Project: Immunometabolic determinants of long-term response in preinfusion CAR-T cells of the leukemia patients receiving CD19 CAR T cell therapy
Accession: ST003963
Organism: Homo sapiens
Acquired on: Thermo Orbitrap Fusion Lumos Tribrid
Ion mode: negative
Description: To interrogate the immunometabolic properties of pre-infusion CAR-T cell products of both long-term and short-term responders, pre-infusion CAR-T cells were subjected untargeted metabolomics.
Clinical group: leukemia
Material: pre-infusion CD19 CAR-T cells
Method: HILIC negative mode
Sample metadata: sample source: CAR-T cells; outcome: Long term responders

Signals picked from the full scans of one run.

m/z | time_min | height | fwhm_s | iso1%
140.0354 | 8.92 | 4.3e4 | 9 | -
396.8537 | 8.92 | 4.3e4 | 7 | -
496.7953 | 8.92 | 4.0e4 | 2 | -
231.0277 | 8.92 | 4.0e4 | 4 | -
476.8202 | 8.92 | 3.8e4 | 10 | -
468.8023 | 8.92 | 3.5e4 | 13 | -
253.9240 | 8.92 | 3.4e4 | 7 | -
225.0988 | 8.92 | 3.3e4 | 5 | -
304.0610 | 8.92 | 3.1e4 | 4 | -
88.0404 | 8.93 | 1.0e5 | 8 | -
291.0834 | 8.93 | 7.0e4 | 5 | -
343.9949 | 8.93 | 5.8e4 | 8 | -
442.0039 | 8.93 | 5.0e4 | 4 | -
246.9503 | 8.93 | 3.9e4 | 9 | -
247.0934 | 8.93 | 3.2e4 | 3 | -
243.8637 | 8.93 | 6.1e4 | 10 | -
564.7785 | 8.93 | 4.2e4 | 13 | -
168.9907 | 8.94 | 8.2e4 | 6 | -
346.8428 | 8.95 | 1.2e5 | 17 | -
212.9105 | 8.95 | 5.6e4 | 8 | -
652.8007 | 8.95 | 3.3e4 | 8 | -
232.9247 | 8.96 | 1.1e5 | 7 | -
466.8015 | 8.96 | 8.6e4 | 8 | -
460.0280 | 8.96 | 8.2e4 | 4 | -
298.9313 | 8.96 | 7.5e4 | 7 | -
554.8231 | 8.96 | 5.7e4 | 7 | -
330.8698 | 8.96 | 5.1e4 | 17 | -
126.0197 | 8.96 | 4.1e4 | 115 | -
231.9780 | 8.96 | 3.3e4 | 7 | -
368.8247 | 8.96 | 3.3e4 | 10 | -
198.9839 | 8.97 | 1.9e5 | 11 | -
482.0096 | 8.97 | 6.3e4 | 4 | -
236.9713 | 8.97 | 6.2e4 | 12 | -
308.8870 | 8.97 | 5.9e4 | 10 | -
384.0329 | 8.97 | 4.2e4 | 4 | -
195.0367 | 8.97 | 4.0e4 | 4 | -
248.8660 | 8.97 | 3.9e4 | 10 | -
91.0302 | 8.98 | 1.5e5 | 4 | -
456.8464 | 8.98 | 1.0e5 | 8 | -
113.0214 | 8.99 | 2.5e5 | 7 | -
140.0118 | 8.99 | 2.0e5 | 2 | -
356.9995 | 8.99 | 1.5e5 | 3 | -
166.9752 | 8.99 | 1.4e5 | 5 | -
191.0107 | 8.99 | 1.1e5 | 13 | -
294.9934 | 8.99 | 6.5e4 | 6 | -
378.9812 | 8.99 | 6.0e4 | 3 | -
260.9756 | 8.99 | 4.8e4 | 7 | -
238.9107 | 8.99 | 4.8e4 | 6 | -
230.9797 | 8.99 | 3.2e4 | 7 | -
325.0777 | 9.00 | 3.1e5 | 3 | 13
429.0583 | 9.00 | 9.3e4 | 4 | -
423.0547 | 9.00 | 8.6e4 | 2 | -
236.9780 | 9.00 | 6.3e4 | 2 | -
259.9705 | 9.00 | 6.3e4 | 3 | -
184.9857 | 9.00 | 5.6e4 | 8 | -
256.9498 | 9.00 | 3.5e4 | 8 | -
292.8917 | 9.00 | 3.3e4 | 5 | -
330.9015 | 9.00 | 3.2e4 | 9 | -
114.0276 | 9.01 | 2.5e5 | 4 | -
597.0222 | 9.01 | 2.2e5 | 3 | -
95.0251 | 9.01 | 1.5e5 | 89 | -
577.0038 | 9.01 | 7.8e4 | 2 | -
111.0200 | 9.02 | 3.0e5 | 2 | -
112.9994 | 9.02 | 2.8e5 | 6 | -
575.0404 | 9.02 | 1.2e5 | 8 | -
553.0591 | 9.02 | 7.2e4 | 7 | -
673.0172 | 9.02 | 5.7e4 | 8 | -
499.0447 | 9.02 | 4.6e4 | 8 | -
525.0868 | 9.03 | 6.0e4 | 4 | -
540.0558 | 9.03 | 3.6e4 | 2 | -
76.9700 | 9.03 | 3.4e4 | 10 | -
113.0214 | 9.04 | 3.0e5 | 9 | -
178.2919 | 9.04 | 2.2e5 | 4 | -
129.0194 | 9.04 | 2.2e5 | 74 | -
123.0090 | 9.04 | 4.2e4 | 6 | -
202.4723 | 9.05 | 3.3e5 | 3 | -
194.0388 | 9.05 | 3.3e5 | 44 | -
201.3523 | 9.05 | 3.1e5 | 3 | -
202.8092 | 9.05 | 2.8e5 | 3 | -
415.1098 | 9.05 | 2.2e5 | 3 | -
478.0665 | 9.05 | 1.8e5 | 8 | 29
89.8137 | 9.05 | 1.3e5 | 3 | -
723.2039 | 9.05 | 8.4e4 | 8 | -
457.0291 | 9.05 | 7.0e4 | 4 | -
120.0606 | 9.05 | 6.0e4 | 5 | -
79.4708 | 9.05 | 5.4e4 | 4 | -
79.4692 | 9.05 | 4.4e4 | 5 | -
158.9390 | 9.05 | 3.2e4 | 9 | -
120.0203 | 9.05 | 3.1e4 | 11 | -
121.0296 | 9.06 | 2.8e5 | 60 | -
128.0354 | 9.06 | 2.4e5 | 22 | -
89.2759 | 9.06 | 2.4e5 | 4 | -
73.0295 | 9.06 | 2.3e5 | 11 | -
201.0714 | 9.06 | 2.2e5 | 6 | -
89.2777 | 9.06 | 2.0e5 | 4 | -
129.0558 | 9.06 | 1.8e5 | 36 | -
101.0245 | 9.06 | 1.8e5 | 11 | -
112.0152 | 9.06 | 1.6e5 | 58 | -
289.0332 | 9.06 | 1.5e5 | 9 | -
617.1350 | 9.06 | 1.4e5 | 5 | -
411.0235 | 9.06 | 1.2e5 | 6 | -
85.0295 | 9.06 | 1.2e5 | 38 | -
199.0237 | 9.06 | 1.1e5 | 2 | -
498.1238 | 9.06 | 1.0e5 | 5 | -
399.0604 | 9.06 | 9.0e4 | 6 | -
509.0010 | 9.06 | 7.6e4 | 7 | -
133.0022 | 9.06 | 7.3e4 | 5 | -
739.1646 | 9.06 | 7.2e4 | 5 | -
497.0380 | 9.06 | 6.8e4 | 6 | -
520.1058 | 9.06 | 6.7e4 | 8 | -
358.8206 | 9.06 | 6.6e4 | 4 | -
356.1765 | 9.06 | 6.0e4 | 5 | -
89.5269 | 9.06 | 4.5e4 | 5 | -
89.5283 | 9.06 | 3.8e4 | 5 | -
114.0277 | 9.07 | 3.2e5 | 3 | -
87.0088 | 9.07 | 2.9e5 | 14 | -
88.0041 | 9.07 | 2.6e5 | 17 | -
91.0302 | 9.07 | 1.4e5 | 5 | -
110.0248 | 9.07 | 7.7e4 | 120 | -
413.0247 | 9.07 | 6.3e4 | 6 | -
105.0194 | 9.07 | 4.6e4 | 26 | -
358.0288 | 9.07 | 4.4e4 | 5 | -
173.0092 | 9.08 | 1.9e5 | 31 | -
98.0248 | 9.08 | 1.4e5 | 8 | -
96.9602 | 9.09 | 3.3e5 | 2 | -
191.0105 | 9.09 | 1.1e5 | 16 | -
136.9648 | 9.09 | 3.6e4 | 5 | -
232.9521 | 9.10 | 6.2e4 | 5 | -
279.3759 | 9.10 | 3.4e4 | 14 | -
85.0043 | 9.11 | 3.3e5 | 2 | -
131.0827 | 9.11 | 8.6e4 | 11 | -
176.0282 | 9.11 | 3.4e4 | 25 | -
325.0346 | 9.12 | 6.9e4 | 4 | -
217.9892 | 9.12 | 6.2e4 | 12 | -
428.0272 | 9.12 | 3.3e4 | 8 | -
114.0276 | 9.13 | 3.2e5 | 7 | -
119.0170 | 9.13 | 2.5e5 | 24 | -
195.0555 | 9.13 | 8.1e4 | 32 | -
290.9679 | 9.13 | 7.2e4 | 4 | -
302.5340 | 9.13 | 5.9e4 | 3 | -
357.9476 | 9.13 | 5.7e4 | 11 | -
288.9958 | 9.13 | 4.0e4 | 12 | -
461.0782 | 9.13 | 3.9e4 | 8 | -
293.0633 | 9.13 | 3.6e4 | 7 | -
145.0983 | 9.14 | 1.6e5 | 6 | -
259.9705 | 9.14 | 1.5e5 | 13 | -
131.0350 | 9.14 | 9.1e4 | 6 | -
726.0350 | 9.14 | 6.0e4 | 3 | -
221.0664 | 9.14 | 2.9e4 | 12 | -
237.9887 | 9.14 | 2.1e5 | 11 | -
184.9858 | 9.14 | 1.9e5 | 7 | -
628.0573 | 9.14 | 1.9e5 | 3 | 20
480.1838 | 9.14 | 1.2e5 | 3 | -
292.9235 | 9.14 | 1.2e5 | 11 | -
412.8825 | 9.14 | 7.0e4 | 13 | -
379.9296 | 9.14 | 4.8e4 | 10 | -
205.2057 | 9.14 | 3.4e4 | 3 | -
196.9509 | 9.14 | 3.3e4 | 10 | -
210.9628 | 9.14 | 3.1e4 | 14 | -
85.0043 | 9.15 | 3.4e5 | 5 | -
91.0302 | 9.15 | 1.5e5 | 5 | -
236.9026 | 9.15 | 1.5e5 | 11 | -
314.8801 | 9.15 | 1.0e5 | 9 | -
409.0756 | 9.15 | 7.3e4 | 11 | -
312.8909 | 9.15 | 6.9e4 | 3 | -
467.0353 | 9.15 | 6.5e4 | 3 | -
334.8799 | 9.15 | 6.3e4 | 8 | -
356.8618 | 9.15 | 4.1e4 | 10 | -
565.0115 | 9.15 | 4.0e4 | 3 | -
278.9495 | 9.15 | 3.7e4 | 11 | -
296.8696 | 9.15 | 3.5e4 | 8 | -
191.0359 | 9.15 | 3.3e4 | 21 | -
363.0349 | 9.16 | 7.6e4 | 3 | -
158.9254 | 9.16 | 4.2e4 | 16 | -
113.0214 | 9.17 | 2.3e5 | 5 | -
356.9998 | 9.17 | 5.9e4 | 5 | -
89.8136 | 9.17 | 5.0e4 | 7 | -
342.1183 | 9.17 | 3.3e4 | 7 | -
94.9951 | 9.17 | 3.1e4 | 24 | -
314.9055 | 9.18 | 2.5e5 | 24 | -
233.0778 | 9.18 | 6.0e4 | 5 | -
319.0437 | 9.18 | 3.5e4 | 10 | -
136.9912 | 9.18 | 3.4e4 | 46 | -
613.1409 | 9.19 | 2.3e5 | 4 | 23
101.0244 | 9.19 | 1.6e5 | 7 | -
378.9812 | 9.19 | 4.3e4 | 6 | -
320.0623 | 9.20 | 2.8e5 | 4 | 11
302.0517 | 9.20 | 2.1e5 | 4 | 13
337.0824 | 9.20 | 1.8e5 | 3 | -
98.0247 | 9.20 | 1.4e5 | 10 | -
322.0448 | 9.20 | 8.2e4 | 4 | -
240.0513 | 9.20 | 5.8e4 | 3 | -
202.4757 | 9.21 | 1.1e5 | 3 | -
265.9288 | 9.21 | 7.1e4 | 10 | -
201.6806 | 9.21 | 5.0e4 | 5 | -
204.0141 | 9.21 | 4.2e4 | 4 | -
332.5274 | 9.21 | 3.2e4 | 3 | -
191.0109 | 9.22 | 1.1e5 | 20 | -
112.9373 | 9.22 | 1.1e5 | 3 | -
195.0366 | 9.22 | 5.9e4 | 12 | -
545.9815 | 9.22 | 3.5e4 | 7 | -
129.0558 | 9.23 | 1.7e5 | 19 | -
131.0350 | 9.23 | 8.6e4 | 6 | -
98.9738 | 9.23 | 5.5e4 | 4 | -
246.9502 | 9.23 | 4.9e4 | 10 | -
535.0375 | 9.23 | 3.5e4 | 4 | -
189.0513 | 9.23 | 2.9e4 | 3 | -
242.0799 | 9.24 | 2.8e5 | 20 | -
234.9137 | 9.24 | 2.6e5 | 6 | -
168.0432 | 9.24 | 2.5e5 | 20 | 6
94.9807 | 9.24 | 1.7e5 | 28 | -
252.9242 | 9.24 | 1.7e5 | 11 | -
280.0356 | 9.24 | 1.4e5 | 20 | -
276.8951 | 9.24 | 1.0e5 | 9 | -
175.9464 | 9.24 | 7.1e4 | 9 | -
222.0149 | 9.24 | 6.7e4 | 18 | -
448.0044 | 9.24 | 6.5e4 | 6 | -
434.8640 | 9.24 | 6.5e4 | 10 | -
260.9756 | 9.24 | 6.4e4 | 33 | -
456.8465 | 9.24 | 6.2e4 | 8 | -
212.9104 | 9.24 | 5.8e4 | 36 | -
195.0344 | 9.24 | 5.6e4 | 27 | -
238.9106 | 9.24 | 5.6e4 | 9 | -
236.9781 | 9.24 | 4.9e4 | 8 | -
256.8956 | 9.24 | 4.5e4 | 5 | -
177.0342 | 9.24 | 4.1e4 | 23 | -
176.9434 | 9.24 | 4.0e4 | 12 | -
444.8200 | 9.24 | 3.1e4 | 27 | -
196.9768 | 9.24 | 3.1e4 | 4 | -
396.8537 | 9.24 | 2.9e4 | 8 | -
336.8874 | 9.24 | 2.2e5 | 12 | -
355.0883 | 9.24 | 1.7e5 | 4 | 14
318.8767 | 9.24 | 6.9e4 | 10 | -
466.8014 | 9.24 | 4.9e4 | 10 | -
346.0560 | 9.24 | 4.5e4 | 32 | -
275.0884 | 9.25 | 1.7e5 | 3 | -
373.0986 | 9.25 | 6.8e4 | 5 | -
154.0623 | 9.25 | 4.2e4 | 24 | -
258.9500 | 9.25 | 3.5e4 | 10 | -
371.0833 | 9.26 | 4.7e4 | 7 | -
323.0288 | 9.26 | 3.5e4 | 20 | -
587.0302 | 9.27 | 1.2e5 | 4 | 20
202.0447 | 9.28 | 7.1e4 | 7 | -
685.0066 | 9.28 | 4.2e4 | 4 | -
455.0718 | 9.29 | 2.1e5 | 4 | 15
174.9376 | 9.30 | 2.4e5 | 5 | -
103.0037 | 9.30 | 1.1e5 | 7 | -
79.9574 | 9.30 | 1.1e5 | 5 | -
216.9093 | 9.30 | 1.1e5 | 3 | -
98.9644 | 9.30 | 8.3e4 | 5 | -
97.9595 | 9.30 | 7.4e4 | 5 | -
265.9194 | 9.30 | 7.3e4 | 5 | -
254.9040 | 9.30 | 7.0e4 | 4 | -
200.9455 | 9.30 | 5.3e4 | 5 | -
202.1087 | 9.30 | 5.0e4 | 9 | -
336.8777 | 9.30 | 4.9e4 | 3 | -
252.9424 | 9.30 | 4.1e4 | 4 | -
288.9869 | 9.30 | 3.5e4 | 3 | -
230.5300 | 9.30 | 3.5e4 | 5 | -
314.8959 | 9.30 | 3.0e4 | 5 | -
216.9188 | 9.31 | 2.4e5 | 5 | -
113.0214 | 9.31 | 2.1e5 | 10 | -
101.0244 | 9.31 | 1.5e5 | 6 | -
238.9008 | 9.31 | 8.5e4 | 6 | -
294.9934 | 9.31 | 8.1e4 | 22 | -
178.9633 | 9.31 | 6.6e4 | 4 | -
299.0186 | 9.31 | 4.6e4 | 23 | -
196.9238 | 9.31 | 4.4e4 | 3 | -
114.0276 | 9.32 | 2.6e5 | 5 | -
202.0548 | 9.32 | 1.9e5 | 5 | -
201.6837 | 9.32 | 7.4e4 | 19 | -
261.0728 | 9.32 | 4.3e4 | 4 | -
424.9771 | 9.32 | 3.8e4 | 10 | -
210.9005 | 9.32 | 3.7e4 | 5 | -
354.0615 | 9.33 | 1.8e5 | 4 | -
98.9738 | 9.33 | 4.5e4 | 5 | -
588.0755 | 9.34 | 6.2e4 | 3 | -
202.0277 | 9.34 | 4.0e4 | 5 | -
96.9724 | 9.36 | 1.3e5 | 3 | -
195.0533 | 9.36 | 7.7e4 | 9 | -
96.9636 | 9.36 | 6.9e4 | 10 | -
202.1051 | 9.36 | 6.0e4 | 3 | -
96.9760 | 9.36 | 5.9e4 | 4 | -
349.0546 | 9.36 | 3.2e4 | 6 | -
101.0244 | 9.37 | 1.7e5 | 10 | -
519.1567 | 9.38 | 7.1e4 | 5 | -
87.0088 | 9.39 | 2.5e5 | 111 | -
88.0040 | 9.39 | 2.4e5 | 20 | -
133.0143 | 9.39 | 2.4e5 | 3 | -
338.0664 | 9.39 | 1.4e5 | 3 | -
131.0350 | 9.39 | 8.0e4 | 6 | -
296.0380 | 9.39 | 3.5e4 | 7 | -
121.0445 | 9.40 | 1.5e5 | 3 | -
289.1153 | 9.40 | 5.0e4 | 4 | -
239.0162 | 9.40 | 3.6e4 | 6 | -
455.0808 | 9.40 | 8.3e4 | 12 | -
114.0276 | 9.41 | 2.2e5 | 7 | -
202.0542 | 9.41 | 7.7e4 | 3 | -
113.0214 | 9.42 | 1.8e5 | 5 | -
191.0120 | 9.42 | 9.4e4 | 10 | -
299.9579 | 9.42 | 5.4e4 | 36 | -
195.0366 | 9.42 | 5.0e4 | 4 | -
338.9886 | 9.42 | 4.7e4 | 6 | -
256.9498 | 9.43 | 3.1e4 | 32 | -
91.0302 | 9.45 | 1.5e5 | 6 | -
114.0197 | 9.45 | 1.2e5 | 3 | -
98.0247 | 9.45 | 1.1e5 | 3 | -
202.4732 | 9.45 | 1.0e5 | 4 | -
202.0441 | 9.45 | 7.2e4 | 5 | -
402.0111 | 9.45 | 6.6e4 | 13 | -
98.9738 | 9.45 | 4.0e4 | 4 | -
202.1109 | 9.45 | 3.9e4 | 9 | -
292.8915 | 9.46 | 6.6e4 | 25 | -
248.8659 | 9.46 | 4.1e4 | 33 | -
174.9543 | 9.46 | 3.6e4 | 19 | -
202.1120 | 9.47 | 4.1e4 | 5 | -
346.8427 | 9.48 | 5.6e4 | 34 | -
202.0895 | 9.49 | 2.8e5 | 7 | -
604.0703 | 9.49 | 5.9e4 | 3 | -
124.1220 | 9.51 | 2.2e5 | 12 | -
128.0354 | 9.51 | 2.1e5 | 5 | -
113.0214 | 9.51 | 1.7e5 | 7 | -
96.9749 | 9.51 | 5.4e4 | 11 | -
237.0911 | 9.51 | 2.9e4 | 5 | -
119.0170 | 9.52 | 2.2e5 | 5 | -
318.5118 | 9.52 | 1.7e5 | 4 | 25
129.0558 | 9.52 | 1.6e5 | 3 | -
202.4734 | 9.52 | 8.0e4 | 3 | -
334.8730 | 9.52 | 5.6e4 | 20 | -
638.0313 | 9.52 | 5.1e4 | 4 | -
456.8463 | 9.52 | 4.9e4 | 19 | -
98.9738 | 9.52 | 4.1e4 | 6 | -
202.1089 | 9.52 | 3.2e4 | 5 | -
374.9161 | 9.52 | 3.2e4 | 19 | -
101.0244 | 9.53 | 1.5e5 | 5 | -
368.8247 | 9.53 | 6.0e4 | 21 | -
275.0172 | 9.53 | 3.2e4 | 10 | -
314.9276 | 9.53 | 3.0e4 | 24 | -
73.0295 | 9.54 | 2.0e5 | 8 | -
133.0143 | 9.55 | 2.7e5 | 5 | -
129.0557 | 9.55 | 1.6e5 | 2 | -
98.0247 | 9.55 | 1.3e5 | 7 | -
233.9243 | 9.56 | 4.7e4 | 50 | -
111.0200 | 9.57 | 3.1e5 | 18 | -
128.0353 | 9.57 | 1.8e5 | 4 | -
114.0197 | 9.57 | 1.3e5 | 10 | -
371.0831 | 9.57 | 1.2e5 | 4 | 16
425.0808 | 9.57 | 8.6e4 | 4 | -
298.9315 | 9.57 | 7.4e4 | 31 | -
442.0172 | 9.57 | 7.3e4 | 10 | -
201.6815 | 9.57 | 4.9e4 | 11 | -
202.0486 | 9.57 | 4.9e4 | 3 | -
338.8989 | 9.57 | 3.4e4 | 18 | -
115.0401 | 9.57 | 2.1e5 | 21 | -
131.0350 | 9.57 | 8.4e4 | 7 | -
256.9611 | 9.57 | 8.0e4 | 40 | -
310.9021 | 9.57 | 4.7e4 | 21 | -
292.9458 | 9.57 | 3.7e4 | 48 | -
133.0143 | 9.58 | 3.0e5 | 3 | -
94.9806 | 9.58 | 1.6e5 | 14 | -
308.8870 | 9.58 | 7.1e4 | 33 | -
178.2919 | 9.58 | 3.8e4 | 5 | -
257.0280 | 9.58 | 3.1e4 | 8 | -
96.9602 | 9.59 | 3.1e5 | 5 | -
140.0118 | 9.59 | 2.1e5 | 7 | -
330.8692 | 9.59 | 6.3e4 | 20 | -
191.0117 | 9.59 | 5.4e4 | 3 | -
270.8476 | 9.59 | 3.5e4 | 22 | -
579.0276 | 9.60 | 1.1e5 | 3 | -
191.0096 | 9.60 | 6.3e4 | 5 | -
195.0343 | 9.60 | 3.5e4 | 5 | -
101.0244 | 9.61 | 1.6e5 | 5 | -
95.0251 | 9.61 | 1.5e5 | 9 | -
72.9931 | 9.61 | 1.2e5 | 40 | -
96.9760 | 9.61 | 4.4e4 | 5 | -
274.9053 | 9.62 | 3.3e4 | 20 | -
98.9739 | 9.62 | 3.1e4 | 7 | -
611.1449 | 9.63 | 4.1e4 | 4 | -
232.9247 | 9.65 | 3.3e5 | 40 | -
73.0295 | 9.65 | 2.0e5 | 7 | -
202.0610 | 9.65 | 1.9e5 | 6 | -
116.0353 | 9.65 | 1.4e5 | 34 | -
98.0247 | 9.65 | 1.2e5 | 8 | -
231.9784 | 9.65 | 1.1e5 | 120 | -
196.9948 | 9.65 | 9.6e4 | 52 | -
254.9594 | 9.65 | 7.8e4 | 24 | -
202.0523 | 9.65 | 6.6e4 | 4 | -
338.9887 | 9.65 | 6.2e4 | 7 | -
202.1171 | 9.65 | 4.5e4 | 9 | -
174.9546 | 9.65 | 4.4e4 | 42 | -
263.9397 | 9.65 | 4.0e4 | 22 | -
156.9908 | 9.65 | 3.7e4 | 45 | -
305.0688 | 9.65 | 3.5e4 | 3 | -
119.0170 | 9.65 | 2.3e5 | 40 | -
124.1220 | 9.65 | 2.2e5 | 6 | -
202.4725 | 9.65 | 4.5e4 | 4 | -
434.8517 | 9.65 | 3.6e4 | 4 | -
85.0043 | 9.67 | 2.7e5 | 3 | -
129.0558 | 9.67 | 1.6e5 | 10 | -
154.9474 | 9.67 | 1.2e5 | 47 | -
